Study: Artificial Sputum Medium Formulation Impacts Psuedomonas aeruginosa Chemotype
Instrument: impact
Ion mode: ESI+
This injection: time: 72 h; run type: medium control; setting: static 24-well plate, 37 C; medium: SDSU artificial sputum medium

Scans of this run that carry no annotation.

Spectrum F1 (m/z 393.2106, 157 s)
m/z 72.083   82; 84.080   70; 86.096   67; 120.081   77; 125.106   69; 183.077   80; 201.120   124; 230.929   70; 233.966   66; 243.135   64; 253.985   70; 256.966   105; 258.957   73; 268.111   98; 277.118   66; 313.009   73; 391.213   80; 393.209   999.

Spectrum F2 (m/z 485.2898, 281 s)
m/z 145.104   90; 159.116   104; 173.130   94; 199.149   141; 209.132   123; 213.163   179; 227.143   304; 227.177   99; 319.240   424; 320.246   147; 337.252   905; 338.254   205; 412.283   999; 413.286   520; 430.295   240; 431.298   99; 468.244   100; 470.289   201.

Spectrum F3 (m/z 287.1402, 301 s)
m/z 77.039   75; 98.974   49; 112.990   110; 123.015   40; 135.078   50; 175.015   327; 176.016   79; 183.175   46; 184.114   87; 195.178   46; 212.104   103; 213.110   73; 226.153   40; 238.012   47; 241.233   48; 268.096   999; 269.099   260; 283.830   46.

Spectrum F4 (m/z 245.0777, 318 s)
m/z 70.065   103; 92.062   79; 98.062   155; 98.977   155; 102.967   275; 110.955   93; 119.019   103; 143.017   172; 145.004   89; 150.071   99; 153.992   83; 159.068   999; 160.073   228; 169.132   95; 172.052   91; 172.076   396; 209.025   81; 216.103   81.

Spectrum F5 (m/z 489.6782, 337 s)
m/z 184.072   32; 268.096   199; 269.101   53; 280.064   42; 298.074   53; 305.080   144; 314.087   160; 319.096   360; 324.055   29; 328.102   250; 333.111   999; 334.115   56; 342.117   496; 343.120   115; 371.099   30; 388.105   26; 412.108   98; 489.677   92.

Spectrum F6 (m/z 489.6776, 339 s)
m/z 268.096   286; 269.099   58; 280.064   51; 298.074   68; 305.081   113; 314.087   148; 319.096   305; 328.100   313; 329.103   42; 333.111   999; 334.112   152; 342.117   837; 343.120   79; 344.119   42; 370.102   60; 388.106   39; 412.105   43; 489.678   126.

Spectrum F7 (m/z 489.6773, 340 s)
m/z 268.097   201; 269.101   56; 280.065   60; 298.074   38; 305.079   84; 314.086   121; 319.097   306; 328.102   207; 329.104   38; 333.111   999; 334.115   119; 335.111   32; 342.117   528; 343.122   41; 370.095   49; 388.106   28; 412.103   42; 489.680   135.

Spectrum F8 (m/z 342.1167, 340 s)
m/z 83.086   45; 85.068   64; 93.069   49; 97.065   84; 128.984   47; 184.116   74; 184.205   82; 186.221   488; 200.201   288; 202.213   94; 212.109   70; 240.229   52; 251.148   46; 268.096   233; 269.096   95; 298.076   111; 325.128   68; 340.356   999.

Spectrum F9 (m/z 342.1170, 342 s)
m/z 71.048   39; 71.092   39; 83.086   35; 126.054   43; 128.988   70; 129.001   41; 140.966   40; 159.114   33; 184.073   49; 184.207   89; 185.215   46; 186.221   306; 187.220   38; 200.200   161; 202.217   66; 238.068   33; 268.093   49; 340.358   999.

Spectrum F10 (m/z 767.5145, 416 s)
m/z 152.084   24; 153.025   16; 184.077   18; 195.002   33; 303.986   17; 320.174   15; 321.155   16; 323.306   16; 349.672   19; 358.021   16; 367.281   19; 381.184   16; 421.226   27; 479.177   16; 487.014   16; 569.629   22; 625.993   17; 767.512   999.

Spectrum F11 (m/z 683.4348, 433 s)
m/z 184.072   20; 185.079   5; 200.097   8; 210.081   19; 328.191   6; 683.435   999.

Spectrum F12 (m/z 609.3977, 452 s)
m/z 125.020   63; 141.106   60; 166.062   96; 184.073   520; 191.143   61; 210.080   58; 306.172   58; 310.096   60; 313.920   58; 341.309   66; 417.765   71; 440.272   79; 467.376   132; 525.899   109; 543.906   69; 607.337   81; 607.399   80; 609.396   999.

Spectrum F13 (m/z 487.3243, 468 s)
m/z 101.108   35; 102.028   32; 125.003   31; 134.043   33; 153.130   28; 174.113   31; 184.073   59; 191.030   31; 191.093   32; 203.111   31; 206.045   35; 247.173   36; 273.131   30; 387.207   45; 397.423   31; 441.317   38; 460.316   31; 487.324   999.

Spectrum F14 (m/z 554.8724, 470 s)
m/z 125.020   112; 129.071   77; 131.086   71; 146.981   68; 184.072   100; 205.122   71; 232.070   88; 258.917   84; 262.093   78; 263.149   70; 293.098   64; 308.123   65; 351.178   64; 363.179   77; 500.354   75; 521.330   63; 550.475   91; 554.873   999.

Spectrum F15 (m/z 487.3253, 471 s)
m/z 115.075   50; 123.116   54; 184.072   130; 194.143   66; 210.080   65; 232.063   52; 248.213   50; 281.171   50; 302.062   58; 305.112   54; 317.195   106; 338.172   58; 341.303   59; 407.141   63; 443.299   80; 460.789   71; 472.357   52; 487.326   999.

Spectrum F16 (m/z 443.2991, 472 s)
m/z 69.036   30; 99.081   19; 109.026   21; 113.056   18; 124.999   19; 158.049   19; 163.067   33; 181.144   21; 193.164   19; 196.103   19; 229.077   21; 232.062   48; 266.033   18; 312.284   24; 369.335   23; 373.130   21; 379.320   22; 443.297   999.

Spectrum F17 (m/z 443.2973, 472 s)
m/z 69.069   18; 83.087   18; 143.069   19; 164.145   18; 213.108   22; 223.978   19; 232.061   33; 233.061   19; 255.131   19; 332.155   18; 413.820   22; 424.319   17; 425.326   43; 443.298   999.

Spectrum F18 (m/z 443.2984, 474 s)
m/z 95.087   24; 101.066   26; 157.084   31; 161.028   22; 168.079   24; 183.040   20; 184.074   28; 211.062   21; 233.063   20; 251.061   18; 251.161   20; 271.149   19; 272.176   19; 306.131   21; 379.326   27; 382.158   22; 425.328   22; 443.297   999.

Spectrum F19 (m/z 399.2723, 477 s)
m/z 85.103   33; 95.085   39; 97.099   23; 107.084   26; 109.105   28; 134.051   34; 139.003   28; 172.075   26; 197.116   23; 200.073   29; 255.058   23; 257.078   23; 293.189   28; 296.295   41; 311.293   31; 356.164   26; 397.458   44; 399.273   999.

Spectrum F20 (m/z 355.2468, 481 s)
m/z 99.062   44; 119.080   46; 123.116   45; 130.091   52; 156.062   57; 163.153   53; 186.077   52; 186.219   59; 210.074   81; 212.235   42; 277.136   47; 355.245   999.

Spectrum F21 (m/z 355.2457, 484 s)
m/z 82.036   59; 115.112   56; 140.966   68; 166.101   71; 210.079   168; 223.180   56; 228.075   47; 253.021   48; 355.246   999.

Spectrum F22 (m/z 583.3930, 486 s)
m/z 97.104   70; 98.104   41; 123.116   47; 158.095   46; 227.089   38; 233.177   42; 235.138   45; 244.160   38; 265.227   45; 289.072   52; 312.305   53; 351.182   44; 393.140   46; 397.291   38; 525.902   69; 526.881   39; 527.875   59; 583.394   999.

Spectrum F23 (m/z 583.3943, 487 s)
m/z 117.092   40; 170.963   41; 172.075   44; 184.072   41; 185.125   41; 190.089   48; 215.125   51; 232.063   47; 248.129   50; 260.188   42; 302.161   46; 369.166   42; 414.332   41; 526.884   96; 543.928   48; 561.918   49; 575.574   47; 583.394   999.

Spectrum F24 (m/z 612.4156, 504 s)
m/z 117.025   37; 124.037   34; 136.059   35; 151.076   37; 189.164   32; 200.241   32; 237.104   40; 303.188   37; 305.115   48; 307.114   73; 313.277   35; 332.146   35; 365.134   32; 469.151   34; 505.331   55; 529.897   39; 572.990   32; 612.412   999.

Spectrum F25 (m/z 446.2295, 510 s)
m/z 67.056   77; 95.084   68; 102.055   64; 127.042   50; 149.028   50; 157.081   48; 205.084   53; 219.090   50; 220.965   52; 295.098   53; 307.081   220; 334.106   108; 335.113   461; 335.172   49; 418.207   46; 419.202   72; 444.412   53; 446.231   999.

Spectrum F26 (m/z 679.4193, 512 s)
m/z 143.017   10; 166.061   18; 171.139   11; 184.073   307; 185.081   33; 196.979   10; 236.175   11; 345.159   17; 347.219   10; 401.214   19; 469.198   10; 518.401   12; 537.487   13; 539.436   10; 565.571   10; 599.264   11; 650.910   10; 679.418   999.

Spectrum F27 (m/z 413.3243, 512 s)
m/z 91.054   65; 99.048   49; 109.127   30; 116.104   32; 123.043   36; 125.061   30; 134.072   39; 153.091   34; 163.080   43; 171.064   39; 175.143   36; 193.090   33; 210.080   97; 232.063   65; 257.119   30; 320.258   85; 354.695   33; 413.325   999.

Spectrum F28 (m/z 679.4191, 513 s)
m/z 112.075   19; 132.105   24; 149.016   26; 174.995   26; 184.073   833; 185.077   66; 232.064   40; 288.269   21; 311.296   21; 341.138   20; 430.997   22; 450.092   20; 465.241   23; 500.909   22; 563.376   21; 570.152   22; 671.580   20; 679.418   999.

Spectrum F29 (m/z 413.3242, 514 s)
m/z 91.054   154; 98.096   49; 100.050   84; 116.070   50; 119.083   61; 148.082   57; 151.120   52; 165.161   48; 187.026   56; 208.184   45; 213.014   49; 219.179   49; 249.065   48; 252.968   45; 271.177   47; 320.259   108; 323.190   50; 413.325   999.

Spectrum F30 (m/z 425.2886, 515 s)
m/z 119.087   49; 120.080   44; 121.084   47; 127.110   50; 129.088   49; 146.106   50; 149.024   49; 195.134   60; 211.099   105; 212.082   52; 226.186   51; 253.111   54; 301.136   69; 316.162   48; 352.206   46; 378.208   243; 379.210   128; 425.286   999.
